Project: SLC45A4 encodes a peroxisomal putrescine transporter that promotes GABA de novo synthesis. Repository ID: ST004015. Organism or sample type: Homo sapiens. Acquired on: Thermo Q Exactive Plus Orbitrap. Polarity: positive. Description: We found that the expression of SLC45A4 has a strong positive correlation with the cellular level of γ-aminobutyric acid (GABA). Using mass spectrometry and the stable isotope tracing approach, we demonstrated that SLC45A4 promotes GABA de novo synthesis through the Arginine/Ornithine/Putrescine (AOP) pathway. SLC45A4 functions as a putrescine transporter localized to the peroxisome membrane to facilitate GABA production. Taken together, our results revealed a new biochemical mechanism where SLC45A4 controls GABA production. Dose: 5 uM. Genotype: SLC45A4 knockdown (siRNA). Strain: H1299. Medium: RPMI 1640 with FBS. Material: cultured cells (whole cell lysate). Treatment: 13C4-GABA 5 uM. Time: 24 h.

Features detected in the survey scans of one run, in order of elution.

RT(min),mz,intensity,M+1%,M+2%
2.24,165.001,6.5e4,-,-
2.24,296.957,3.9e4,-,-
2.24,84.045,3.6e4,-,-
2.24,141.998,6.4e4,-,-
2.25,256.964,1.7e5,-,-
2.25,158.154,1.4e5,-,-
2.25,158.972,5.6e4,-,-
2.25,144.138,4.3e4,-,-
2.25,140.107,4.2e4,-,-
2.25,240.975,3.5e4,-,-
2.25,112.076,3.4e4,-,-
2.26,420.970,7.0e4,-,-
2.26,142.006,4.2e4,-,-
2.26,111.039,3.8e4,-,-
2.27,283.015,5.8e4,-,-
2.27,239.088,4.7e4,-,-
2.27,365.018,3.9e4,-,-
2.28,245.042,8.5e4,-,-
2.28,233.078,7.8e4,-,-
2.28,82.998,3.4e4,-,-
2.28,140.999,3.4e4,-,-
2.28,129.094,1.5e5,-,-
2.28,337.983,4.2e4,-,-
2.29,322.005,7.7e4,-,-
2.29,307.062,2.3e5,-,-
2.29,238.201,3.8e4,-,-
2.30,337.104,6.7e4,-,-
2.30,240.986,4.4e4,-,-
2.30,320.341,4.2e4,-,-
2.30,184.056,3.8e4,-,-
2.30,401.206,8.9e4,-,-
2.30,388.211,4.8e4,-,-
2.30,335.181,4.3e4,-,-
2.30,230.175,3.9e4,-,-
2.30,209.153,3.4e4,-,-
2.31,105.043,5.1e4,-,-
2.31,147.076,4.9e4,-,-
2.32,201.002,4.4e4,-,-
2.32,168.118,4.2e4,-,-
2.32,242.052,2.7e5,-,-
2.32,185.045,8.2e4,-,-
2.32,365.135,6.6e4,-,-
2.33,225.997,5.5e4,-,-
2.33,205.048,3.9e4,-,-
2.33,358.011,8.4e4,-,-
2.34,186.043,1.3e5,-,-
2.34,204.016,8.8e4,-,-
2.34,342.034,6.6e4,-,-
2.34,343.009,5.8e4,-,-
2.34,217.106,1.1e5,-,-
2.34,157.083,5.4e4,-,-
2.34,125.028,3.7e4,-,-
2.35,89.108,7.6e4,-,-
2.35,207.028,6.5e4,-,-
2.35,166.048,5.7e4,-,-
2.35,144.032,4.1e4,-,-
2.35,181.982,4.1e4,-,-
2.36,340.021,1.0e5,-,-
2.36,367.237,4.0e4,-,-
2.36,112.979,9.0e4,-,-
2.36,296.206,3.5e4,-,-
2.36,141.983,3.4e4,-,-
2.37,182.077,3.8e4,-,-
2.38,299.110,6.1e4,-,-
2.38,145.097,3.5e4,-,-
2.38,184.024,5.1e4,-,-
2.39,260.044,1.2e5,-,-
2.39,200.042,4.2e4,-,-
2.39,130.123,3.5e4,-,-
2.40,344.831,3.5e4,-,-
2.40,364.016,1.8e5,-,-
2.40,92.071,5.7e4,-,-
2.40,404.992,5.1e4,-,-
2.41,146.019,3.8e4,-,-
2.41,339.970,3.5e4,-,-
2.41,97.076,1.5e5,-,-
2.41,309.059,7.0e4,-,-
2.41,223.041,5.7e4,-,-
2.41,183.149,4.9e4,-,-
2.41,449.336,4.0e4,-,-
2.42,240.998,4.7e4,-,-
2.42,223.052,4.9e4,-,-
2.42,320.957,4.1e4,-,-
2.43,146.067,7.2e4,-,-
2.43,258.169,3.5e4,-,-
2.44,247.166,1.4e5,-,-
2.44,202.180,1.3e5,-,-
2.44,148.097,4.1e4,-,-
2.44,344.831,3.7e4,-,-
2.44,140.999,3.7e4,-,-
2.45,356.990,5.4e4,-,-
2.45,379.993,2.1e5,-,-
2.45,223.008,1.5e5,-,-
2.45,322.989,1.4e5,-,-
2.45,496.956,7.5e4,-,-
2.45,195.044,5.7e4,-,-
2.45,166.048,4.9e4,-,-
2.45,152.071,4.2e4,-,-
2.46,255.980,1.9e5,-,-
2.46,284.010,6.7e4,-,-
